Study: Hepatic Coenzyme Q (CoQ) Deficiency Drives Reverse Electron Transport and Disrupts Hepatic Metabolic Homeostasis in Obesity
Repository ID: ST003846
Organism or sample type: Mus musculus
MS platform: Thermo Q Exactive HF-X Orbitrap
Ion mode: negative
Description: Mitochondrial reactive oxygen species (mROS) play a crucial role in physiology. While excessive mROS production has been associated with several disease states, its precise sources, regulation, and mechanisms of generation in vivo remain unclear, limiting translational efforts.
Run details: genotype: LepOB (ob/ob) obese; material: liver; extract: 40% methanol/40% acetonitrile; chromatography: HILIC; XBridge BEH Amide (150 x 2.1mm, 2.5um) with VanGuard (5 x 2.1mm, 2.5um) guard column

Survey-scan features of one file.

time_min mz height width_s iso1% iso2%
1.17 334.987 5.8e4 7 - -
1.17 241.057 5.6e4 10 - -
1.17 212.835 4.2e4 13 - -
1.17 365.197 4.1e4 10 - -
1.17 391.177 3.0e4 7 - -
1.17 224.028 2.9e4 8 - -
1.17 163.088 2.6e4 14 - -
1.17 123.020 1.6e4 14 - -
1.19 333.171 1.9e5 5 - -
1.19 388.253 1.7e5 4 - -
1.19 363.181 1.4e5 9 24 -
1.19 204.981 6.8e4 4 - -
1.19 745.504 6.2e4 9 - -
1.19 772.527 2.1e4 13 - -
1.19 163.908 1.8e4 39 - -
1.19 111.045 1.7e4 18 - -
1.19 122.033 1.5e4 33 - -
1.22 269.249 1.7e5 8 - -
1.22 251.129 9.6e4 4 - -
1.22 773.537 8.6e4 12 36 -
1.22 188.987 6.7e4 15 - -
1.22 379.147 6.3e4 5 - -
1.22 786.510 5.9e4 5 - -
1.22 381.145 4.7e4 8 - -
1.22 280.085 2.2e4 5 - -
1.22 135.045 1.6e4 19 - -
1.24 172.991 1.8e5 4 - -
1.24 814.562 1.6e5 5 52 -
1.24 241.217 1.4e5 5 - -
1.24 393.192 9.8e4 10 19 -
1.24 760.495 9.6e4 5 - -
1.24 379.213 9.0e4 5 - -
1.24 335.220 7.4e4 4 - -
1.24 746.513 6.0e4 5 - -
1.24 395.208 5.8e4 7 - -
1.24 236.085 3.8e4 6 - -
1.26 483.312 1.9e5 5 - -
1.26 740.526 1.6e5 6 47 -
1.26 251.202 1.4e5 5 - -
1.26 141.067 4.2e4 8 - -
